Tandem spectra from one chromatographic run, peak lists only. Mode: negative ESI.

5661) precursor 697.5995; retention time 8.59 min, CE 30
505.323 (100), 218.069 (67), 218.048 (32), 201.019 (25), 79.997 (26)

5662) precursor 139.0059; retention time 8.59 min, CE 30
139.006 (32), 122.126 (4), 96.959 (100), 95.076 (3)

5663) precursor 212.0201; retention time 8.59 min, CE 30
156.011 (22), 148.112 (100), 146.096 (48), 141.000 (30), 136.043 (19), 92.049 (30)

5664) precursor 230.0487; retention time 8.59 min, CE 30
220.703 (100), 208.890 (75), 184.043 (99), 100.376 (64), 99.567 (82), 96.753 (74), 95.340 (64), 72.219 (73)

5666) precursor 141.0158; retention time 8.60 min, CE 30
94.332 (100)

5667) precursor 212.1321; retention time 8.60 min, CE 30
156.011 (20), 148.112 (100), 146.096 (48), 141.000 (30), 136.042 (20), 134.027 (5), 92.049 (29)

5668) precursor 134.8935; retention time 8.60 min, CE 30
134.894 (100), 115.111 (1), 99.925 (1)

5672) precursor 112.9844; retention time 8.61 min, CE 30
97.663 (87), 95.875 (88), 89.227 (100)

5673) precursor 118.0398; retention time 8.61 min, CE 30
118.040 (100), 100.925 (33), 91.029 (70), 75.898 (14)

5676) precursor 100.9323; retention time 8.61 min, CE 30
100.932 (100), 99.925 (73)

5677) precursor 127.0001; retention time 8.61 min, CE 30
112.546 (96), 108.229 (95), 85.829 (100), 76.370 (91)

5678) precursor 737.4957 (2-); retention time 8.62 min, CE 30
415.225 (14), 307.264 (19), 305.249 (24), 281.249 (32), 280.235 (6), 279.233 (100), 152.995 (15)

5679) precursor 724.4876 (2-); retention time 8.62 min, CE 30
417.238 (2), 415.227 (14), 281.249 (37), 280.237 (7), 279.233 (100), 220.719 (2), 152.995 (14), 78.958 (2)

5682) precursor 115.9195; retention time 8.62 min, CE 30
115.920 (100), 99.925 (13), 89.013 (38)

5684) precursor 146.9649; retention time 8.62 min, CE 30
141.702 (100), 115.198 (87), 83.938 (86)

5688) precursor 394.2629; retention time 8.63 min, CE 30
323.092 (91), 127.075 (87), 109.886 (100), 104.933 (96), 100.083 (99), 71.031 (95)

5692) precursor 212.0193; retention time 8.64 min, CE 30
156.012 (22), 148.112 (100), 146.096 (51), 141.001 (33), 136.043 (24), 92.049 (27)

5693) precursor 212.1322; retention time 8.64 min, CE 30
156.011 (19), 148.112 (100), 146.096 (50), 141.000 (29), 136.043 (20), 92.049 (28)

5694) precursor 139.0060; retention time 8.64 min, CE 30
139.006 (33), 120.434 (3), 108.688 (3), 96.959 (100), 85.694 (4)

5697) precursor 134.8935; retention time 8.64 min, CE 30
134.894 (100), 123.058 (1), 99.925 (2)

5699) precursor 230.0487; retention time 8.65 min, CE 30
220.711 (100), 114.339 (47), 111.158 (48), 97.731 (53), 95.225 (52)

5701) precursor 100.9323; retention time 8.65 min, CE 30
100.932 (100), 99.925 (75)

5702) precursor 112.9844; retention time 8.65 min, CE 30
100.271 (85), 93.667 (100)

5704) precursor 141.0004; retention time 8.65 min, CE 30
91.254 (100)

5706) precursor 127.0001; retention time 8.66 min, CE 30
120.054 (80), 114.426 (100), 113.375 (88), 110.025 (87), 109.479 (93)

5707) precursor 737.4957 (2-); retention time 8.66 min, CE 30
606.371 (2), 415.226 (12), 307.265 (13), 305.249 (32), 281.280 (3), 281.248 (36), 280.236 (8), 279.233 (100), 253.217 (3), 220.360 (2), 152.995 (19), 78.958 (3)

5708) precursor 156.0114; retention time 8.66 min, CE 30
156.012 (100), 129.045 (2), 92.049 (37), 79.980 (2), 78.972 (2)

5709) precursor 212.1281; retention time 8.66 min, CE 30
156.011 (21), 148.112 (100), 146.097 (45), 141.001 (32), 136.043 (21), 134.027 (7), 92.049 (32)

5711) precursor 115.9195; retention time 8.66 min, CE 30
115.920 (100), 99.925 (11), 89.013 (45), 72.966 (8)

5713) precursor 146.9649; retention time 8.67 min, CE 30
90.604 (100), 79.152 (89)

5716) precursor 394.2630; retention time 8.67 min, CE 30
268.653 (52), 219.304 (100), 194.679 (53), 144.152 (49), 80.822 (53)

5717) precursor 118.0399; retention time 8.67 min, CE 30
118.040 (100), 100.925 (14), 91.029 (42)

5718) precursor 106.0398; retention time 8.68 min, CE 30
106.040 (100), 101.430 (3)

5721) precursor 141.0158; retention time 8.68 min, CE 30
129.973 (100), 120.094 (93), 91.328 (96), 84.397 (98)

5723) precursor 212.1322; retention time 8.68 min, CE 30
156.011 (21), 148.112 (100), 146.096 (51), 141.000 (32), 136.043 (22), 92.049 (32)

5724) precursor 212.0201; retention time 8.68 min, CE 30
156.011 (21), 148.112 (100), 146.096 (50), 141.000 (32), 136.042 (22), 134.027 (6), 92.049 (32)

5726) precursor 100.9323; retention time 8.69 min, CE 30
100.952 (1), 100.932 (100), 99.925 (68)

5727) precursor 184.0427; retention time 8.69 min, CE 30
184.043 (100), 182.027 (2), 166.032 (13), 94.979 (3), 85.941 (1), 80.012 (1), 78.984 (1), 76.969 (5)

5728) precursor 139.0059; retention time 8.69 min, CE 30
139.006 (30), 96.959 (100), 84.596 (3)

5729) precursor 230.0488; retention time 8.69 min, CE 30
184.043 (100), 181.807 (47), 114.059 (50), 112.137 (53), 111.879 (49), 82.926 (49)

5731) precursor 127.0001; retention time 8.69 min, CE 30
121.909 (100), 96.185 (85)

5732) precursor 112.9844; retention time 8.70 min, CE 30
86.660 (100), 79.774 (99)

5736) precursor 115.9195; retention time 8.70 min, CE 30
115.920 (100), 101.997 (5), 99.925 (13), 89.013 (33)

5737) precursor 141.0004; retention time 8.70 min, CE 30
109.232 (100)

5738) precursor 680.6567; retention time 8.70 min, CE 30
439.132 (18), 423.123 (15), 215.518 (100), 212.812 (21), 120.746 (19), 81.223 (14)

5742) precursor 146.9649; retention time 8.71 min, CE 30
139.923 (87), 126.836 (95), 124.105 (100), 123.038 (99), 117.012 (95), 113.949 (95), 104.023 (97), 95.125 (82), 86.955 (88), 86.063 (86), 80.882 (82), 78.974 (91), 78.107 (83), 70.021 (100)

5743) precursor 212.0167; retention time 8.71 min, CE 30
156.012 (19), 148.112 (100), 146.096 (42), 141.000 (28), 136.043 (22), 92.049 (27)

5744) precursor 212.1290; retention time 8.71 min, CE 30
156.011 (20), 148.112 (100), 146.096 (44), 141.001 (29), 136.043 (21), 92.049 (28)

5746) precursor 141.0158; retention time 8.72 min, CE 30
141.019 (100), 118.701 (84), 118.391 (74)

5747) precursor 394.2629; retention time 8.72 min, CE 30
296.901 (86), 242.270 (87), 231.831 (100), 194.985 (80)

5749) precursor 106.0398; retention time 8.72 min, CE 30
106.040 (100), 79.029 (3)

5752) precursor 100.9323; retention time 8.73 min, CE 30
100.932 (100), 99.925 (65)

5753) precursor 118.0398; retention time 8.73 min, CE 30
118.040 (100), 100.925 (24), 91.029 (38)

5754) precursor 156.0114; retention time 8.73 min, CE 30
156.012 (100), 129.045 (2), 92.049 (36)

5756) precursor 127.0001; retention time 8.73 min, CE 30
118.990 (80), 98.977 (100)

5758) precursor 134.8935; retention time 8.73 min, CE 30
134.894 (100), 99.925 (1), 88.535 (1)

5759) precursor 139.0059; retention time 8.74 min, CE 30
139.006 (35), 116.372 (3), 96.959 (100), 70.414 (3)

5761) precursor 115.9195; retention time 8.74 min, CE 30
115.920 (100), 99.925 (26), 89.013 (38)

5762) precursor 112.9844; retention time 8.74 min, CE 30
72.919 (100)

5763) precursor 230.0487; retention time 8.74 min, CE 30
217.568 (100), 215.706 (25), 184.043 (28), 160.566 (29), 123.814 (24), 99.652 (25), 92.766 (21), 78.145 (24)

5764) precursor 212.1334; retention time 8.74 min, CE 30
156.012 (18), 148.112 (100), 146.097 (44), 141.000 (34), 136.043 (20), 134.027 (5), 92.049 (26)

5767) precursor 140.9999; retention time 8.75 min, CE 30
119.847 (99), 102.409 (90), 81.273 (100)

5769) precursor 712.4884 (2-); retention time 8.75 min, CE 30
1103.472 (2), 580.365 (3), 417.241 (8), 415.225 (5), 389.209 (9), 282.251 (7), 281.284 (2), 281.249 (100), 280.235 (3), 279.233 (38), 254.221 (2), 253.217 (44), 220.722 (2), 152.995 (17)

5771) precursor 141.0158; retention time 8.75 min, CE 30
94.150 (100)

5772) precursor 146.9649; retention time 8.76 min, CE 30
122.790 (100)

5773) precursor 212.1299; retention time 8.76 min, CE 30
156.011 (23), 148.112 (100), 146.096 (46), 141.000 (33), 136.043 (24), 92.049 (31)

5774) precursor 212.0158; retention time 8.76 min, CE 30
212.013 (8), 156.012 (22), 148.112 (100), 146.097 (46), 141.000 (32), 136.043 (22), 92.049 (26)

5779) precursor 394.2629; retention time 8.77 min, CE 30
205.998 (100), 108.092 (77), 100.924 (73), 83.056 (76), 77.996 (77)

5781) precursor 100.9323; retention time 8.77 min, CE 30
100.932 (100), 99.925 (75)

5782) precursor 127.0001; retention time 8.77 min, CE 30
86.713 (100), 74.553 (87)

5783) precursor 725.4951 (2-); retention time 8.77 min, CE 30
417.242 (6), 415.225 (12), 282.250 (8), 281.249 (100), 280.236 (5), 279.233 (79), 217.564 (4), 152.995 (16), 78.958 (4)

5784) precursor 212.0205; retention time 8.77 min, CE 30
156.011 (19), 148.112 (100), 146.096 (43), 141.000 (26), 136.043 (26), 92.049 (26)

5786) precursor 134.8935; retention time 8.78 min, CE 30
134.894 (100), 99.925 (1)

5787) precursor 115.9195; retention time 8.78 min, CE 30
115.920 (100), 99.925 (15), 89.013 (39), 80.907 (7)

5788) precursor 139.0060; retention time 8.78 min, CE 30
139.006 (32), 136.271 (3), 117.638 (3), 96.959 (100), 84.138 (4)

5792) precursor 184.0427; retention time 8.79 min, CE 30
184.043 (100), 182.027 (1), 166.032 (13), 165.990 (1), 164.015 (1), 157.051 (3), 94.979 (2), 76.969 (6)

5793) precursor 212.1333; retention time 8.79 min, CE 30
156.011 (25), 148.112 (100), 146.096 (45), 141.000 (31), 136.043 (23), 134.027 (6), 92.049 (27)

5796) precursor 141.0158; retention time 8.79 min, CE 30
83.108 (100)

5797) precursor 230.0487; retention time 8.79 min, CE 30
217.558 (100), 202.582 (25), 184.043 (31), 146.552 (22), 142.408 (25), 76.872 (22), 76.088 (23), 71.387 (25)

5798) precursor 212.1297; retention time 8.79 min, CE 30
156.011 (20), 148.112 (100), 146.096 (47), 141.000 (37), 136.042 (24), 134.027 (6), 92.049 (31)

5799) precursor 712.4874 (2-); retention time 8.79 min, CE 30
417.241 (7), 415.225 (9), 389.210 (3), 282.252 (8), 281.284 (3), 281.249 (100), 280.237 (2), 279.233 (49), 255.233 (9), 253.217 (40), 152.995 (18), 78.958 (3)

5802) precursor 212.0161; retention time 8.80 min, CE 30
156.012 (20), 148.112 (100), 146.097 (44), 141.000 (29), 136.043 (20), 134.027 (6), 92.049 (31)

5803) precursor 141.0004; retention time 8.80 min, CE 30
72.783 (100), 70.641 (99)

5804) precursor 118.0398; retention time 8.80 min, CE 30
118.040 (100), 100.925 (9), 91.029 (43), 90.917 (9), 77.967 (8)

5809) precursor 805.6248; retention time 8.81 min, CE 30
759.619 (23), 627.639 (3), 627.521 (100)

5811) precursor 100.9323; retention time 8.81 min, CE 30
100.932 (100), 99.925 (75)

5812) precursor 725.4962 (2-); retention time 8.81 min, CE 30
417.241 (7), 416.229 (3), 415.226 (15), 282.252 (20), 281.249 (100), 280.236 (15), 279.233 (77), 152.995 (16), 78.958 (3)

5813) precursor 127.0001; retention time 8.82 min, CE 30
99.538 (100), 75.705 (93)

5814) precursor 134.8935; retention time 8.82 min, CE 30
134.894 (100), 104.574 (1), 102.335 (1), 99.924 (1)

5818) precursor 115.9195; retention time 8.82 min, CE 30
115.919 (100), 99.925 (14), 89.013 (68)

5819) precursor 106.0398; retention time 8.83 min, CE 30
106.040 (100), 85.986 (3), 80.969 (4)

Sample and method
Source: Homo sapiens
Instrument: Thermo Q Exactive HF hybrid Orbitrap
Treatment: fatty acid supplementation
Mass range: lowmz
Genotype: HADHA mutant
Material: iPSC-derived cardiomyocytes
Time: 12 days
Method: reversed phase C18, negative mode
Study: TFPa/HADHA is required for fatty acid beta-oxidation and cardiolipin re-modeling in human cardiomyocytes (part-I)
